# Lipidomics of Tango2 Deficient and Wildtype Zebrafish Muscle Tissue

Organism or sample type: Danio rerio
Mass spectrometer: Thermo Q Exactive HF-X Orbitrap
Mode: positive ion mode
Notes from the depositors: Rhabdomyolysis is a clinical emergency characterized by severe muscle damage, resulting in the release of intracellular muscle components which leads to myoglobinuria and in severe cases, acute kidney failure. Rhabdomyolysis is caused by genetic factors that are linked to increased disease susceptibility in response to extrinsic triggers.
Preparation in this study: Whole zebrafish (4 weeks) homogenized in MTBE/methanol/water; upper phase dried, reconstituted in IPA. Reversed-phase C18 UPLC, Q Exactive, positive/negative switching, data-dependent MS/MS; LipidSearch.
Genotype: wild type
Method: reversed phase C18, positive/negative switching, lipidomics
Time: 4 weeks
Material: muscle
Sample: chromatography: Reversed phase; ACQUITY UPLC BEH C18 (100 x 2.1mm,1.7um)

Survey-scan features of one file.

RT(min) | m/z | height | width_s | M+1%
12.20 | 775.642 | 5.9e6 | 16 | -
12.20 | 1246.161 | 5.7e6 | 9 | 93
12.20 | 790.565 | 5.2e6 | 57 | -
12.20 | 292.300 | 5.0e6 | 5 | -
12.20 | 883.725 | 4.3e6 | 28 | -
12.20 | 335.258 | 2.9e6 | 6 | -
12.22 | 832.667 | 5.8e7 | 12 | 48
12.22 | 774.601 | 4.7e7 | 9 | 47
12.22 | 920.708 | 4.4e7 | 9 | 56
12.22 | 633.582 | 3.4e7 | 8 | 48
12.22 | 630.618 | 2.7e7 | 8 | 45
12.22 | 810.687 | 2.0e7 | 5 | 54
12.22 | 865.720 | 1.9e7 | 7 | 55
12.22 | 607.564 | 4.4e6 | 8 | -
12.22 | 659.561 | 3.7e6 | 10 | -
12.22 | 757.743 | 3.7e6 | 14 | 59
12.22 | 898.692 | 3.5e6 | 8 | -
12.22 | 913.690 | 3.1e6 | 31 | -
12.22 | 951.769 | 2.8e6 | 5 | 83
12.25 | 655.567 | 4.1e7 | 7 | 48
12.25 | 656.620 | 2.1e7 | 8 | 44
12.25 | 945.758 | 1.3e7 | 12 | 58
12.25 | 677.546 | 1.1e7 | 5 | -
12.25 | 638.608 | 9.2e6 | 13 | 47
12.25 | 637.555 | 8.5e6 | 7 | -
12.25 | 626.573 | 8.3e6 | 14 | 40
12.25 | 818.692 | 7.2e6 | 5 | -
12.25 | 685.622 | 6.3e6 | 88 | -
12.25 | 311.237 | 4.3e6 | 5 | -
12.25 | 961.752 | 4.0e6 | 32 | -
12.25 | 938.754 | 2.9e6 | 9 | -
12.27 | 591.535 | 2.7e7 | 14 | 41
12.27 | 851.708 | 1.9e7 | 11 | -
12.27 | 981.778 | 1.7e7 | 9 | 59
12.27 | 965.781 | 1.2e7 | 11 | 77
12.27 | 631.528 | 9.1e6 | 12 | 43
12.27 | 955.763 | 8.7e6 | 11 | 64
12.27 | 744.590 | 8.6e6 | 18 | 48
12.27 | 947.773 | 8.3e6 | 7 | 53
12.27 | 654.617 | 8.2e6 | 5 | -
12.27 | 939.766 | 7.1e6 | 11 | 65
12.27 | 822.683 | 6.3e6 | 11 | -
12.27 | 846.662 | 5.8e6 | 7 | -
12.27 | 964.769 | 4.9e6 | 12 | -
12.27 | 605.513 | 4.4e6 | 10 | -
12.27 | 987.763 | 4.0e6 | 12 | -
12.27 | 995.762 | 3.7e6 | 7 | -
12.27 | 643.567 | 2.9e6 | 9 | -
12.27 | 537.536 | 2.9e6 | 61 | -
12.29 | 604.603 | 2.7e7 | 7 | 42
12.29 | 640.603 | 2.7e7 | 5 | 46
12.29 | 784.668 | 2.3e7 | 7 | 53
12.29 | 631.567 | 1.1e7 | 7 | 43
12.29 | 791.681 | 9.8e6 | 5 | -
12.29 | 680.597 | 7.2e6 | 5 | 56
12.29 | 782.627 | 6.9e6 | 5 | -
12.29 | 958.751 | 6.6e6 | 26 | 65
12.29 | 864.730 | 5.5e6 | 5 | -
12.29 | 710.667 | 5.2e6 | 12 | 45
12.29 | 878.661 | 3.1e6 | 16 | -
12.31 | 407.316 | 3.2e7 | 7 | 27
12.31 | 880.678 | 1.6e7 | 7 | 50
12.31 | 673.576 | 1.5e7 | 8 | 53
12.31 | 871.574 | 1.4e7 | 8 | 68
12.31 | 919.741 | 7.2e6 | 12 | -
12.31 | 333.279 | 5.8e6 | 5 | -
12.31 | 369.337 | 5.1e6 | 21 | -
12.31 | 697.577 | 4.5e6 | 5 | -
12.31 | 692.656 | 4.0e6 | 9 | -
12.31 | 821.709 | 3.6e6 | 5 | -
12.33 | 834.662 | 4.0e7 | 21 | -
12.33 | 910.751 | 3.8e7 | 30 | -
12.33 | 696.651 | 1.2e7 | 8 | 54
12.33 | 837.669 | 1.1e7 | 7 | -
12.33 | 859.727 | 9.8e6 | 14 | 66
12.33 | 847.667 | 7.9e6 | 8 | -
12.33 | 852.644 | 7.3e6 | 8 | 63
12.33 | 1034.759 | 6.2e6 | 5 | -
12.33 | 678.640 | 5.9e6 | 12 | 53
12.33 | 539.411 | 4.3e6 | 9 | -
12.33 | 250.253 | 4.1e6 | 9 | -
12.33 | 840.622 | 3.0e6 | 8 | -
12.33 | 901.732 | 3.0e6 | 16 | -
12.36 | 884.677 | 4.8e7 | 7 | 63
12.36 | 972.742 | 4.7e7 | 7 | 64
12.36 | 846.704 | 4.4e7 | 7 | 46
12.36 | 882.693 | 3.2e7 | 9 | 56
12.36 | 648.629 | 2.2e7 | 8 | 46
12.36 | 852.713 | 2.2e7 | 9 | 57
12.36 | 614.587 | 1.7e7 | 5 | 49
12.36 | 838.716 | 1.1e7 | 5 | -
12.36 | 942.726 | 9.9e6 | 7 | 71
12.36 | 617.550 | 6.9e6 | 13 | 40
12.36 | 828.555 | 6.5e6 | 17 | -
12.36 | 642.618 | 5.6e6 | 16 | -
12.36 | 781.558 | 5.2e6 | 40 | -
12.36 | 970.724 | 4.8e6 | 8 | -
12.36 | 278.284 | 4.5e6 | 8 | -
12.36 | 296.295 | 4.1e6 | 15 | -
12.36 | 872.678 | 3.6e6 | 9 | -
12.36 | 688.621 | 3.4e6 | 5 | -
12.36 | 831.576 | 3.3e6 | 30 | -
12.36 | 962.772 | 2.9e6 | 9 | -
12.38 | 833.712 | 4.1e7 | 13 | 51
12.38 | 269.227 | 1.1e7 | 9 | -
12.38 | 361.274 | 1.0e7 | 7 | -
12.38 | 848.734 | 9.6e6 | 5 | -
12.38 | 772.275 | 8.9e6 | 5 | 76
12.38 | 982.717 | 6.2e6 | 5 | -
12.38 | 889.633 | 5.7e6 | 9 | -
12.38 | 652.589 | 2.8e6 | 9 | -
12.40 | 593.599 | 5.6e7 | 8 | 43
12.40 | 310.311 | 2.4e7 | 8 | 22
12.40 | 622.614 | 1.7e7 | 11 | 44
12.40 | 877.730 | 1.5e7 | 20 | 56
12.40 | 649.577 | 1.2e7 | 4 | 48
12.40 | 309.327 | 6.3e6 | 8 | -
12.40 | 872.729 | 4.7e6 | 12 | -
12.40 | 338.342 | 2.8e6 | 83 | -
12.42 | 670.635 | 4.2e7 | 12 | 46
12.42 | 640.625 | 3.2e7 | 8 | 45
12.42 | 616.604 | 3.1e7 | 13 | 46
12.42 | 652.624 | 1.9e7 | 12 | 47
12.42 | 780.554 | 1.1e7 | 62 | -
12.42 | 778.538 | 5.7e6 | 9 | -
12.42 | 878.573 | 5.2e6 | 9 | -
12.42 | 840.726 | 4.6e6 | 8 | -
12.42 | 804.557 | 4.5e6 | 30 | -
12.42 | 759.758 | 4.2e6 | 7 | -
12.42 | 754.538 | 4.0e6 | 8 | -
12.42 | 646.637 | 3.9e6 | 12 | -
12.42 | 741.748 | 3.7e6 | 16 | -
12.42 | 656.595 | 3.6e6 | 9 | -
12.42 | 829.556 | 3.5e6 | 9 | -
12.42 | 651.649 | 3.1e6 | 9 | -
12.45 | 691.588 | 6.4e7 | 5 | 47
12.45 | 823.667 | 5.0e7 | 7 | 48
12.45 | 796.668 | 4.0e7 | 8 | 54
12.45 | 776.653 | 3.0e7 | 7 | 51
12.45 | 807.693 | 2.8e7 | 7 | 46
12.45 | 836.662 | 2.6e7 | 15 | 46
12.45 | 822.719 | 2.0e7 | 7 | 49
12.45 | 634.614 | 1.5e7 | 13 | 43
12.45 | 947.913 | 1.2e7 | 9 | 70
12.45 | 783.675 | 1.1e7 | 7 | 38
12.45 | 384.326 | 9.2e6 | 50 | 32
12.45 | 996.742 | 7.1e6 | 9 | 61
12.45 | 713.570 | 7.0e6 | 5 | -
12.45 | 820.689 | 6.3e6 | 9 | -
12.45 | 764.594 | 5.7e6 | 5 | -
12.45 | 660.666 | 5.6e6 | 5 | -
12.45 | 748.620 | 4.2e6 | 7 | -
12.45 | 1025.934 | 4.0e6 | 8 | 82
12.47 | 967.881 | 4.2e7 | 8 | 68
12.47 | 884.737 | 2.1e7 | 23 | 59
12.47 | 665.598 | 2.0e7 | 82 | 54
12.47 | 933.759 | 8.9e6 | 9 | -
12.47 | 907.742 | 7.7e6 | 17 | -
12.47 | 806.689 | 5.1e6 | 12 | -
12.47 | 902.744 | 4.8e6 | 20 | 71
12.47 | 928.760 | 4.7e6 | 24 | 59
12.47 | 898.691 | 4.7e6 | 7 | 63
12.47 | 949.869 | 4.0e6 | 5 | -
12.47 | 873.741 | 3.9e6 | 5 | -
12.47 | 896.740 | 3.6e6 | 11 | -
12.47 | 855.706 | 3.5e6 | 17 | -
12.49 | 590.588 | 5.5e7 | 7 | 41
12.49 | 661.577 | 3.0e7 | 7 | 47
12.49 | 934.754 | 1.5e7 | 32 | 52
12.49 | 630.580 | 8.4e6 | 7 | -
12.49 | 608.598 | 7.4e6 | 8 | -
12.49 | 572.577 | 6.3e6 | 8 | -
12.49 | 906.260 | 5.3e6 | 5 | -
12.49 | 624.629 | 4.6e6 | 9 | -
12.49 | 881.721 | 3.9e6 | 16 | -
12.49 | 898.750 | 3.7e6 | 5 | -
12.49 | 267.211 | 3.6e6 | 7 | -
12.49 | 953.786 | 3.0e6 | 28 | -
12.51 | 865.633 | 5.9e7 | 7 | 56
12.51 | 565.426 | 5.4e7 | 7 | 42
12.51 | 843.650 | 4.3e7 | 7 | -
12.51 | 1022.758 | 2.9e7 | 11 | 64
12.51 | 881.607 | 2.6e7 | 7 | 60
12.51 | 430.131 | 2.4e7 | 125 | -
12.51 | 906.694 | 1.7e7 | 8 | 52
12.51 | 662.645 | 1.2e7 | 15 | -
12.51 | 916.707 | 9.8e6 | 8 | -
12.51 | 981.774 | 9.7e6 | 12 | 72
12.51 | 858.722 | 5.8e6 | 17 | -
12.51 | 785.652 | 5.4e6 | 8 | -
12.51 | 563.540 | 3.1e6 | 5 | -
12.53 | 907.623 | 2.5e7 | 8 | 56
12.53 | 367.321 | 1.3e7 | 8 | 22
12.53 | 631.565 | 1.3e7 | 12 | 55
12.53 | 647.459 | 1.3e7 | 8 | 46
12.53 | 689.717 | 1.1e7 | 7 | 47
12.53 | 830.711 | 7.0e6 | 15 | -
12.53 | 620.598 | 5.9e6 | 8 | -
12.53 | 669.659 | 4.7e6 | 5 | -
12.53 | 971.773 | 3.8e6 | 29 | -
